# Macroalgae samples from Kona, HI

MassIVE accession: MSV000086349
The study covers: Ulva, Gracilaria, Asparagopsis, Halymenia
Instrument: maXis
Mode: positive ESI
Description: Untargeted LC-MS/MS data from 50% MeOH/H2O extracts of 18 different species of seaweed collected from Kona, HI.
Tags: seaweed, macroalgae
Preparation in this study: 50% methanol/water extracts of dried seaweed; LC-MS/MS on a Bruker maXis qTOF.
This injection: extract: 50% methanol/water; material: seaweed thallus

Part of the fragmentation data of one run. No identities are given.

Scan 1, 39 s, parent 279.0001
96.9215 / 100
277.0889 / 97
98.9196 / 40
170.0482 / 12
223.0664 / 12
205.0626 / 11
175.0450 / 6
194.0710 / 5
241.0353 / 5
208.9970 / 4
143.0191 / 4
228.0397 / 4
157.0331 / 4

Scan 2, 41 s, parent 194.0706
101.0084 / 100
119.0187 / 93
143.0186 / 77
157.0338 / 76
139.0234 / 53
161.0294 / 50
131.0185 / 45
82.9979 / 32
175.0450 / 32
133.0340 / 31
115.0241 / 31
113.0076 / 29
145.0337 / 27
137.0288 / 26
187.0444 / 25
127.0240 / 22
112.0364 / 20
103.0299 / 18
102.0093 / 16
169.0342 / 16
155.0193 / 15
149.0287 / 15
158.0360 / 15
97.0140 / 15
163.0439 / 14
121.0412 / 14
111.0042 / 13
173.0302 / 13
121.0166 / 12
120.0196 / 12
135.0435 / 12
96.0243 / 12
90.0244 / 11
103.0064 / 10
102.0230 / 9
111.0284 / 9

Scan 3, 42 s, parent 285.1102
194.0705 / 100
223.0655 / 57
205.0552 / 50
157.0338 / 29
133.0411 / 28
163.0508 / 22
143.0185 / 21
139.0414 / 20
241.0758 / 18
175.0448 / 18
185.0655 / 17
148.0470 / 16
124.0366 / 16
161.0289 / 15
187.0448 / 14
139.0241 / 14
111.0286 / 14
241.0313 / 13
117.0291 / 13
195.0710 / 12
206.0567 / 12
112.0363 / 12
121.0406 / 12
101.0087 / 11
119.0186 / 11
130.0379 / 10
224.0673 / 10
154.0471 / 9
126.0345 / 9
225.0646 / 9
145.0363 / 8
176.0590 / 8
169.0340 / 8
115.0298 / 8
102.0238 / 8
103.0309 / 7

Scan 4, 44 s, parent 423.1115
387.1342 / 100
223.0647 / 36
241.0322 / 36
205.0556 / 27
388.1366 / 23
265.0764 / 18
241.0769 / 18
279.0925 / 16
259.0416 / 15
243.0298 / 14
389.1333 / 13
157.0344 / 13
242.0342 / 12
175.0438 / 10
261.0368 / 8
206.0553 / 7
161.0279 / 6
224.0648 / 6
266.0791 / 6
225.0656 / 5
119.0198 / 5
245.0334 / 5
139.0245 / 5
323.0410 / 5
291.0894 / 4
186.9910 / 4
239.0394 / 4
247.0185 / 4
273.0214 / 4
280.0959 / 4
101.0083 / 3
143.0167 / 3
242.0764 / 3
264.9996 / 3
246.0327 / 3
159.0344 / 3

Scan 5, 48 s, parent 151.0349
86.9934 / 100
128.0193 / 93
105.0033 / 73
110.0086 / 62
82.0134 / 35
100.0241 / 34
123.0137 / 26
118.0351 / 26
96.9887 / 22
87.9949 / 17
146.0289 / 15
106.0038 / 14
129.0220 / 12
119.0348 / 11
130.0173 / 9
112.0067 / 8
107.0723 / 8
88.9904 / 8
111.0092 / 8
106.0634 / 6
147.0276 / 5
98.9853 / 4
135.0303 / 4
107.0017 / 4
84.0116 / 4
102.0214 / 4
101.0254 / 4

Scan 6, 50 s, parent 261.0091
190.9883 / 100
145.0340 / 56
162.9934 / 55
172.9783 / 52
154.9676 / 52
192.9870 / 48
127.0237 / 39
191.9901 / 38
126.9721 / 31
163.0452 / 29
218.9828 / 29
117.0391 / 28
189.0236 / 28
143.0198 / 25
119.0191 / 23
161.0302 / 23
144.9836 / 22
171.0132 / 21
173.9787 / 20
163.9943 / 19
153.0067 / 18
99.0297 / 17
101.0091 / 17
155.0160 / 17
164.9906 / 17
84.9591 / 16
137.0217 / 15
200.9738 / 15
125.0085 / 15
156.9677 / 14
155.9678 / 14
135.0487 / 14
109.0138 / 13
174.9762 / 13
182.9618 / 13
146.9805 / 12

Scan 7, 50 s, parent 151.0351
86.9930 / 100
105.0027 / 86
128.0191 / 62
110.0092 / 46
118.0348 / 34
82.0141 / 32
146.0302 / 31
100.0243 / 27
123.0139 / 22
96.9881 / 21
87.9938 / 13
106.0039 / 12
129.0193 / 12
111.0090 / 10
107.0013 / 8
130.0163 / 8
102.0230 / 6
135.0315 / 5
110.9759 / 4
133.0520 / 4
83.0165 / 4

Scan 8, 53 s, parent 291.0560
145.0345 / 100
185.0649 / 61
135.0499 / 54
127.0235 / 52
117.0388 / 48
163.0447 / 37
229.0547 / 34
99.0296 / 33
201.0594 / 22
203.0759 / 21
146.0358 / 19
167.0534 / 19
211.0440 / 18
109.0135 / 17
161.0300 / 17
171.0143 / 17
162.9948 / 15
189.0232 / 15
183.0497 / 14
186.1002 / 13
159.0508 / 12
177.0589 / 12
190.9876 / 12
115.0242 / 11
147.0329 / 11
289.1398 / 11
137.0491 / 10
143.0183 / 10
133.0338 / 10
153.0068 / 9
137.0193 / 9
165.0424 / 8
175.0157 / 8
129.0221 / 8
141.0390 / 8
175.0450 / 8

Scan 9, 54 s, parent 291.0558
145.0343 / 100
127.0235 / 57
117.0394 / 53
135.0500 / 49
163.0448 / 49
185.0651 / 46
99.0292 / 36
203.0760 / 26
229.0547 / 23
201.0594 / 17
171.0137 / 16
109.0129 / 16
211.0442 / 15
137.0185 / 15
167.0539 / 14
159.0498 / 13
147.0332 / 12
177.0593 / 12
189.0241 / 12
128.0251 / 11
165.0415 / 11
153.0033 / 10
146.0355 / 10
161.0293 / 9
133.0347 / 9
164.0469 / 9
187.0445 / 9
97.0136 / 9
115.0245 / 9
118.0416 / 8
186.0682 / 8
136.0521 / 8
183.0496 / 7
101.0080 / 6
119.0367 / 6
129.0209 / 6

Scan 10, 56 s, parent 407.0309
145.0344 / 100
213.0601 / 78
127.0237 / 66
215.0154 / 63
185.0656 / 58
163.0448 / 54
195.0498 / 49
239.0394 / 43
189.0237 / 36
211.0446 / 31
167.0549 / 30
171.0136 / 29
119.0183 / 24
117.0395 / 24
257.0498 / 24
187.0448 / 24
201.0606 / 23
229.0550 / 22
146.0352 / 18
137.0233 / 18
159.0496 / 18
99.0288 / 17
147.0321 / 17
203.0756 / 17
214.0616 / 16
135.0500 / 15
187.0082 / 15
171.0498 / 15
207.0341 / 15
157.0705 / 14
221.0292 / 14
101.0082 / 14
193.0337 / 13
227.0396 / 13
109.0132 / 13
165.0412 / 13

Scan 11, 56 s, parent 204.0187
103.0132 / 100
125.0080 / 91
112.0188 / 74
161.0292 / 66
94.0086 / 66
143.0185 / 51
187.0081 / 49
117.0390 / 44
111.0069 / 42
99.0296 / 39
135.0495 / 36
171.0120 / 34
126.0141 / 33
189.0222 / 32
168.9973 / 29
147.0129 / 19
106.9973 / 19
163.0439 / 18
144.9976 / 18
121.0245 / 18
191.0025 / 18
127.0240 / 17
145.0349 / 16
117.0098 / 15
163.0073 / 15
113.0154 / 15
172.9934 / 14
177.0231 / 13
162.0309 / 13
163.0282 / 13
135.0031 / 12
153.0062 / 12
165.0245 / 11
179.0397 / 11
109.0126 / 11
149.0076 / 10

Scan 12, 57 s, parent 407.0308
145.0338 / 100
213.0611 / 59
163.0447 / 54
127.0239 / 45
185.0654 / 34
195.0498 / 31
239.0390 / 28
171.0139 / 24
189.0234 / 23
229.0549 / 23
119.0180 / 21
211.0443 / 18
167.0537 / 18
187.0448 / 17
99.0292 / 17
215.0134 / 16
207.0348 / 16
201.0607 / 15
203.0745 / 15
135.0501 / 15
159.0495 / 14
117.0390 / 14
257.0492 / 13
169.0338 / 13
146.0352 / 13
153.0034 / 13
164.0472 / 13
187.0085 / 13
215.0418 / 12
171.0493 / 12
137.0239 / 12
147.0311 / 11
175.0812 / 11
214.0611 / 11
193.0344 / 11
186.0683 / 11

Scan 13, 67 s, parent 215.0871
132.0504 / 100
150.0608 / 74
114.0399 / 59
160.0451 / 42
98.0455 / 31
142.0351 / 23
134.0486 / 12
178.0557 / 12
133.0513 / 12
147.0371 / 10
115.0411 / 9
151.0611 / 9
165.0470 / 8
116.0367 / 8
152.0596 / 8
162.0428 / 5
129.0262 / 5
99.0465 / 5
100.0425 / 5
161.0472 / 4
84.9606 / 4
96.0295 / 4
144.0330 / 3

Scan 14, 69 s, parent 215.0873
132.0502 / 100
150.0608 / 77
114.0398 / 71
160.0452 / 42
98.0450 / 38
142.0347 / 26
134.0482 / 17
178.0556 / 15
151.0620 / 13
133.0517 / 13
147.0371 / 9
116.0366 / 9
152.0592 / 8
115.0413 / 8
165.0479 / 8
161.0457 / 6
99.0461 / 6
162.0433 / 6
129.0268 / 5
129.9952 / 4
100.0432 / 3
143.0355 / 3
105.0021 / 3

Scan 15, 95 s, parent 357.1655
357.1656 / 100
254.1605 / 45
239.1393 / 17
225.1352 / 10
211.1091 / 10
156.1013 / 7
223.1454 / 7
212.1125 / 7
240.1400 / 5
253.1569 / 5
226.1264 / 5
255.1651 / 5
152.0724 / 4

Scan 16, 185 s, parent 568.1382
177.0321 / 100
231.0441 / 35
243.0452 / 28
245.0602 / 24
235.0197 / 19
421.0862 / 18
178.0352 / 16
136.0366 / 11
130.0494 / 11
232.0436 / 10
140.0178 / 7
475.0961 / 7
271.0196 / 6
211.0164 / 6
422.0870 / 6
244.0434 / 6
550.1334 / 5
160.0069 / 5
318.0567 / 5
193.0609 / 5
211.0698 / 5
170.0261 / 5

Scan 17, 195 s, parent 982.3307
325.1124 / 100
163.0593 / 68
145.0490 / 48
326.1168 / 13
127.0381 / 9
289.0909 / 8
487.1662 / 8
164.0630 / 6
85.0288 / 5
146.0528 / 4

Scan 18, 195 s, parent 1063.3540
325.1123 / 100
163.0595 / 61
145.0491 / 38
326.1151 / 15
487.1641 / 12
289.0915 / 8
85.0283 / 6
127.0381 / 6
164.0628 / 5
649.2185 / 4
327.1166 / 3

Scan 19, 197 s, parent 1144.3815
325.1126 / 100
163.0597 / 48
145.0494 / 31
487.1660 / 14
326.1158 / 13
289.0917 / 7
649.2179 / 6
127.0378 / 4
85.0294 / 4
488.1725 / 4

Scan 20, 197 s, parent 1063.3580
325.1123 / 100
163.0594 / 63
145.0495 / 38
326.1167 / 12
289.0918 / 9
487.1669 / 7
127.0394 / 7
146.0529 / 4
649.2199 / 4
85.0292 / 4

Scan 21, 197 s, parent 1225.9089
325.1128 / 100
163.0598 / 46
145.0492 / 22
487.1645 / 17
326.1165 / 12
289.0922 / 7
649.2200 / 6
127.0389 / 4
85.0290 / 4
488.1675 / 3
164.0632 / 3

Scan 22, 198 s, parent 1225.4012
325.1131 / 100
163.0595 / 48
145.0495 / 23
326.1166 / 17
487.1666 / 17
649.2205 / 8
289.0909 / 8
85.0277 / 6
127.0393 / 6
488.1721 / 3
164.0627 / 3

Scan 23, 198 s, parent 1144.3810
325.1125 / 100
163.0595 / 56
145.0491 / 31
326.1155 / 16
487.1655 / 13
289.0937 / 7
649.2172 / 7
127.0398 / 6
85.0295 / 5
164.0648 / 4
488.1714 / 4

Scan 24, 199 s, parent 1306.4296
325.1125 / 100
163.0594 / 37
145.0487 / 22
487.1654 / 21
326.1154 / 13
649.2173 / 9
289.0909 / 8
811.2749 / 4
85.0283 / 3
488.1657 / 3
650.2203 / 3

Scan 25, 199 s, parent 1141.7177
325.1127 / 100
163.0599 / 44
145.0492 / 38
487.1690 / 15
326.1152 / 14
85.0290 / 7
289.0901 / 6
127.0398 / 5
649.2213 / 4
164.0646 / 4

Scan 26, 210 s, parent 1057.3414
205.0700 / 100
187.0594 / 17
367.1227 / 17
169.0486 / 11
206.0739 / 10
409.1337 / 8
145.0494 / 6
127.0389 / 6
391.1235 / 4
368.1285 / 4
271.0811 / 3
85.0290 / 3
349.1109 / 3

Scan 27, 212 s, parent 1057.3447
205.0709 / 100
367.1233 / 23
187.0589 / 17
127.0386 / 8
145.0501 / 8
169.0480 / 8
206.0747 / 8
391.1230 / 5
409.1311 / 5
349.1106 / 5
271.0787 / 4
331.0983 / 4
109.0282 / 4

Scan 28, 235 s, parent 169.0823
115.0535 / 100
142.0649 / 29
84.9606 / 19
167.0611 / 11

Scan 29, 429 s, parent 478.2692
478.2698 / 100
442.2937 / 4
443.2939 / 3
475.3131 / 3

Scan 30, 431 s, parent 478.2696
478.2689 / 100
442.2931 / 5
443.2946 / 2
165.0928 / 1
164.1069 / 1
